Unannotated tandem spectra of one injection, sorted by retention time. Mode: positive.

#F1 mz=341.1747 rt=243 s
mz,intensity
103.0544,4
105.0701,6
121.0651,11
131.0491,10
133.0648,58
135.0438,5
136.0523,9
137.0597,100
138.0633,5
145.0647,5
146.0730,7
147.0804,13
149.0595,4
150.0676,5
151.0753,89
152.0791,5
157.0648,4
163.0754,16
165.0910,17
171.0802,3
176.0831,4
177.0910,66
178.0947,4
189.0913,6
191.1069,5
203.1066,6
278.1293,5
326.1510,15

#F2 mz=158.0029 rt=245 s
mz,intensity
55.9351,20
63.0028,2
72.9377,3
73.9455,2
74.9381,6
76.9335,3
78.9975,20
88.9688,3
89.9403,2
90.9481,4
95.0495,2
97.0080,26
102.0917,6
106.9922,100
107.9507,4
114.9717,3
115.9643,15
117.9350,2
117.9597,10
125.0026,87
125.9611,2
128.9508,26
130.0078,2
133.9748,2
135.9453,12
146.9613,6
153.9559,4
158.0029,2

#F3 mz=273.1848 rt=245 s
mz,intensity
55.0549,22
57.0342,40
69.0706,33
79.0217,26
81.0704,21
83.0860,20
93.0704,26
95.0858,30
105.0702,23
107.0858,20
109.0649,47
117.0701,52
119.0858,30
131.0856,52
133.1016,20
143.0854,21
145.1011,95
147.0803,37
157.1012,70
159.1169,45
161.0956,33
171.1170,33
173.1331,19
203.1065,66
213.1638,47
217.1587,23
231.1745,47
273.1851,100

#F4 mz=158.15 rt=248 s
mz,intensity
55.9351,24
57.0705,1
60.9868,2
63.0028,2
70.9584,2
72.9377,3
73.9455,2
76.9335,3
78.9975,19
88.9689,4
89.9403,2
90.9481,6
97.0079,29
102.0916,6
106.9922,100
107.9507,5
114.9717,4
115.9639,1
117.9351,2
117.9597,12
125.0026,95
125.9609,2
128.9508,31
135.9453,15
135.9694,2
146.9612,8
153.9558,4
158.1538,12

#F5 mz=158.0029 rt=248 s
mz,intensity
55.9351,18
60.9869,2
63.0028,2
72.9377,3
73.9455,2
74.9381,7
76.9335,3
78.9975,20
88.9689,3
90.9481,4
97.0080,26
102.0916,5
106.9922,100
107.9507,4
114.9716,3
115.9643,16
117.9351,2
117.9596,12
125.0026,88
125.9612,2
128.9508,25
130.0079,2
133.9746,2
135.9453,12
135.9694,2
146.9612,6
153.9557,4
158.0026,2

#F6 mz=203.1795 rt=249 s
mz,intensity
67.0547,3
69.0704,7
79.0546,3
81.0704,17
83.0858,3
84.9601,31
91.0544,3
93.0702,12
95.0859,57
102.9705,3
105.0702,20
107.0858,31
108.0892,2
109.1014,40
116.9516,1
119.0857,17
121.1013,19
123.1170,8
133.1013,22
135.1163,3
145.1012,3
147.1168,41
148.1202,3
161.1323,16
162.9736,10
175.1479,9
180.9841,6
203.1793,100

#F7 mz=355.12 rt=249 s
mz,intensity
55.0186,18
119.0494,8
122.0363,15
123.0442,11
131.0491,14
135.0441,83
136.0522,15
147.0440,59
149.0233,100
150.0676,14
151.0389,30
157.0647,7
160.0519,10
161.0595,16
162.0677,8
164.0469,8
173.0598,37
176.0466,9
177.0546,62
178.0619,11
187.0753,16
189.0545,17
192.0415,17
217.0858,9
219.0638,8
277.0858,11
280.0734,10
307.0961,9

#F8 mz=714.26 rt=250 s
mz,intensity
131.0854,1
135.0441,2
157.0647,4
159.0807,3
169.0649,2
173.0599,2
187.0754,19
188.0784,3
189.0912,2
199.0754,6
217.0859,100
218.0892,21
219.0919,1

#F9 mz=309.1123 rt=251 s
mz,intensity
107.0492,2
129.0700,5
135.0441,100
136.0475,4
143.0492,7
157.0649,17
161.0597,6
173.0597,39
174.0635,2
187.0753,26
188.0792,2
249.0427,3
309.1105,1

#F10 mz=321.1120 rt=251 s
mz,intensity
91.0548,3
104.1370,3
131.0492,21
135.0441,100
147.0441,4
149.0598,82
150.0636,4
161.0597,93
173.0599,14
185.0598,9
199.0764,10
205.1010,3
233.0967,13
261.0912,9
263.0711,3
263.1064,21
291.1014,20
321.1093,18

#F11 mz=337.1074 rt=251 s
mz,intensity
57.0706,11
85.0653,4
129.0700,13
131.0492,5
133.1012,4
135.0441,100
147.0441,11
149.0232,62
149.0596,10
157.0648,33
160.0518,32
161.0595,10
173.0596,20
185.0595,14
187.0754,40
203.0856,14
215.0701,12
231.0803,26
249.0898,10
259.0747,11
261.0908,56
277.0857,5
280.0715,4
289.0863,43
290.0900,5
307.0957,4
319.0969,9
337.1074,14

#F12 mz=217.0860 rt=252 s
mz,intensity
65.9068,2
115.0543,3
129.0700,42
130.0731,3
131.0490,1
131.0856,23
141.0699,29
142.0727,1
143.0488,3
144.0567,1
145.0643,1
157.0112,3
157.0648,64
158.0680,6
159.0804,28
160.0841,1
161.0598,1
169.0648,24
170.0674,1
172.0517,3
173.0595,11
186.0677,4
187.0753,100
188.0787,10
189.0907,4
199.0754,41
200.0785,4
217.0859,48

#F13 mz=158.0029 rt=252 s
mz,intensity
55.9351,17
60.9870,2
63.0028,2
72.9377,2
74.9381,6
76.9335,3
78.9976,20
88.9690,3
90.9481,3
92.9484,2
97.0080,25
102.0918,4
106.9923,100
107.9508,4
114.9719,3
115.9643,16
117.9350,2
117.9597,11
125.0027,81
125.9612,2
128.9509,23
129.0701,3
130.0079,2
133.9748,2
135.9454,11
146.9613,5
153.9559,3
158.0027,2

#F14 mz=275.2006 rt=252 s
mz,intensity
55.0547,21
57.0706,6
67.0548,25
69.0707,30
79.0547,8
81.0702,31
91.0546,44
93.0702,29
95.0861,33
105.0703,68
107.0855,28
109.1015,9
117.0703,14
119.0858,66
121.1012,25
131.0856,21
133.1014,100
134.1042,7
145.1012,27
147.1169,81
149.0959,7
159.1163,17
161.1322,16
163.1115,7
173.1316,7
211.9191,7
257.1901,6
275.1999,79

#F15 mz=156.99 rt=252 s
mz,intensity
53.9398,2
60.9871,1
61.0113,1
63.0027,2
72.9377,2
73.9382,1
74.9381,21
78.9975,17
92.9485,7
95.0496,1
97.0080,30
102.0916,3
106.9922,96
110.0714,3
113.9636,2
114.9665,2
115.9643,69
116.0054,1
125.0026,100
126.9556,4
129.0699,5
130.0082,2
133.9501,2
133.9746,12
144.9657,1
148.0186,2

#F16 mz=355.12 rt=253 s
mz,intensity
55.0185,3
65.0463,13
67.0549,2
107.0855,2
122.0364,3
123.0446,2
129.0696,2
131.0494,7
135.0441,44
138.9471,2
147.0438,20
149.0233,100
149.0591,4
150.0668,3
151.0392,9
157.0646,12
161.0594,4
173.0598,11
177.0552,14
187.0751,20
189.0541,3
203.0863,2
205.0863,3
254.3018,2
258.8645,2
289.0847,4
308.8991,8
337.1060,4

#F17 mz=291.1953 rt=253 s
mz,intensity
55.0550,19
57.0342,21
67.0549,20
79.0548,35
81.0704,33
91.0546,20
93.0704,18
95.0860,19
105.0701,9
107.0497,14
107.0856,31
109.0650,43
117.0703,14
119.0858,22
121.1013,19
125.0963,8
131.0858,18
133.1015,9
135.0805,100
143.0857,17
145.1013,21
147.0803,17
149.0964,18
161.0960,19
217.1582,12
235.0080,28
273.1843,9
291.1950,31

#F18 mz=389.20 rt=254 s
mz,intensity
137.0597,4
143.0854,11
145.0647,7
146.0728,6
147.0805,8
151.0753,14
161.0960,11
162.0676,8
163.0752,10
166.0624,8
167.0702,5
171.0802,14
175.0753,100
175.1111,20
176.0827,18
177.0909,12
179.1062,7
181.0858,24
188.0832,12
189.0896,4
192.0780,21
194.0935,5
195.1014,24
203.1065,47
204.1098,4
207.1015,19
208.1078,4
209.1172,9

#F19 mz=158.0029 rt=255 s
mz,intensity
55.9351,20
60.9869,2
63.0028,2
72.9377,3
74.9381,7
76.9335,4
78.9975,19
88.9689,3
89.9402,2
90.9481,4
92.9485,2
97.0080,27
102.0916,5
106.9922,100
107.9507,4
114.9718,3
115.9643,18
117.9350,2
117.9597,12
125.0026,91
125.9611,2
128.9508,24
130.0080,2
133.9748,2
135.9453,11
146.9613,6
153.9558,3
158.0030,2

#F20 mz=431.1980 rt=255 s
mz,intensity
119.0604,4
165.0914,2
195.0918,11
220.0868,100
221.0897,9
237.1133,20
313.1445,48
314.1476,6
431.1978,76

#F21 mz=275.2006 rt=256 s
mz,intensity
55.0549,17
67.0548,22
69.0705,19
79.0547,23
81.0704,29
83.0861,17
91.0546,40
93.0703,34
95.0859,34
105.0702,92
107.0495,11
107.0859,32
109.1017,15
117.0703,9
119.0857,66
121.1014,17
131.0855,20
133.1012,99
135.1172,12
145.1010,39
147.1167,97
149.0963,12
159.1167,23
161.1324,19
163.1121,9
173.1333,11
257.1895,10
275.2004,100

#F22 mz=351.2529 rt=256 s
mz,intensity
67.0549,50
69.0704,25
79.0548,48
81.0703,62
91.0546,44
93.0703,100
95.0860,68
105.0700,49
107.0859,81
109.1013,34
119.0858,72
121.1013,55
131.0855,34
133.1012,79
135.1167,80
145.1012,37
147.1167,81
149.1325,44
159.1169,29
161.1326,54
163.1478,20
171.1170,31
173.1322,12
175.1481,33
185.1327,22
241.1946,25
259.2060,90
260.2094,13

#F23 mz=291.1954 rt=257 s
mz,intensity
55.0186,15
55.0549,15
57.0342,19
67.0549,19
69.0705,9
79.0548,26
81.0703,36
83.0860,9
91.0545,14
93.0702,21
95.0494,19
95.0860,12
97.1015,9
105.0701,16
107.0858,28
109.0651,53
117.0701,14
119.0857,24
121.1012,11
131.0856,24
135.0805,100
143.0851,10
145.1010,17
147.0803,17
149.0961,13
157.1013,9
161.0959,13
273.1848,9

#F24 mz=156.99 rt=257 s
mz,intensity
53.9398,3
60.9869,2
61.0113,1
63.0029,2
72.9375,3
73.9382,1
74.9381,25
78.9976,18
92.9485,7
97.0080,30
102.0917,3
106.9923,94
110.0717,2
113.9640,2
114.9656,2
115.9643,79
116.0054,1
116.9617,1
116.9731,1
125.0027,100
126.9556,4
130.0079,2
133.9503,2
133.9746,13
148.0185,2

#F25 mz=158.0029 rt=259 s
mz,intensity
55.9351,17
63.0028,2
72.9377,3
73.9454,2
74.9381,6
76.9336,4
78.9976,20
88.9689,3
89.9404,2
90.9482,4
92.9486,2
97.0080,24
102.0917,4
106.9923,100
107.9507,3
114.9718,3
115.9643,17
117.9350,2
117.9597,11
125.0027,85
128.9509,23
130.0081,2
133.9747,3
135.9455,10
135.9699,2
146.9613,6
153.9559,3
158.0029,2

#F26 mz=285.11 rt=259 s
mz,intensity
55.0548,1
63.8862,4
63.8900,3
67.0548,2
79.0546,3
81.0704,2
91.0546,2
93.0703,4
95.0860,3
105.0701,2
107.0857,3
109.1014,2
119.0858,2
121.1015,4
131.0492,10
132.9582,2
133.1012,2
134.9584,2
135.1168,2
160.9744,2
181.0495,100
182.0526,5
233.8998,2
240.2321,44
241.2357,2
259.2053,2
285.1118,21

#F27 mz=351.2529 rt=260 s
mz,intensity
67.0548,39
69.0705,14
79.0547,40
81.0704,56
91.0546,30
93.0702,80
95.0859,42
105.0702,60
107.0857,58
109.1014,20
119.0857,74
121.1013,55
131.0854,23
133.1012,75
135.1168,60
143.0858,15
145.1010,36
147.1167,85
149.1325,34
157.1010,15
159.1167,34
161.1324,60
171.1166,25
173.1326,18
175.1481,22
185.1326,24
241.1945,24
259.2056,100

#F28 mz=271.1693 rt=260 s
mz,intensity
55.0548,3
57.0341,8
57.0704,6
58.0657,7
67.0547,7
79.0547,3
81.0702,7
93.0701,5
95.0858,3
104.0710,16
117.0701,7
119.0854,2
131.0850,2
135.0804,8
143.0857,2
145.1012,3
157.0646,5
157.1009,3
159.0804,100
160.0833,8
173.0961,9
185.0957,15
197.0967,2
199.1115,2
211.1115,3
215.1429,7
253.1588,6
271.1689,71

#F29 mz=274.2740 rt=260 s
mz,intensity
55.0549,4
57.0705,4
67.0548,5
69.0704,5
70.0657,2
79.0216,6
79.0548,4
81.0703,6
83.0860,4
88.0762,11
91.0546,6
93.0703,8
95.0859,9
105.0700,17
106.0867,11
107.0858,7
119.0857,18
131.0855,8
133.1010,23
135.9271,2
145.1012,7
147.1170,15
159.1169,8
161.1322,7
195.9485,5
256.2636,11
257.1887,4
274.2737,100

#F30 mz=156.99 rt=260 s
mz,intensity
53.9398,3
60.9870,1
61.0112,1
63.0027,2
72.9376,3
74.9381,24
78.9975,17
92.9484,7
97.0079,31
102.0916,3
106.9922,97
110.0716,3
113.9638,3
114.9655,2
115.9643,81
116.9618,1
116.9727,1
125.0026,100
126.9555,3
130.0079,2
131.9742,1
133.9500,2
133.9746,12
144.9660,1
148.0184,2

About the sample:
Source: Euphorbiaceae
MS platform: Q-Exactive Plus
Preparation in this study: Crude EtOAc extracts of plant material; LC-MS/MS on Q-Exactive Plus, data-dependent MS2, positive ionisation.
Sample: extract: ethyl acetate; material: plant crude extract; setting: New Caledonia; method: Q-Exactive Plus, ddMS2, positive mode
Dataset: New Caledonian Euphorbiaceae part2
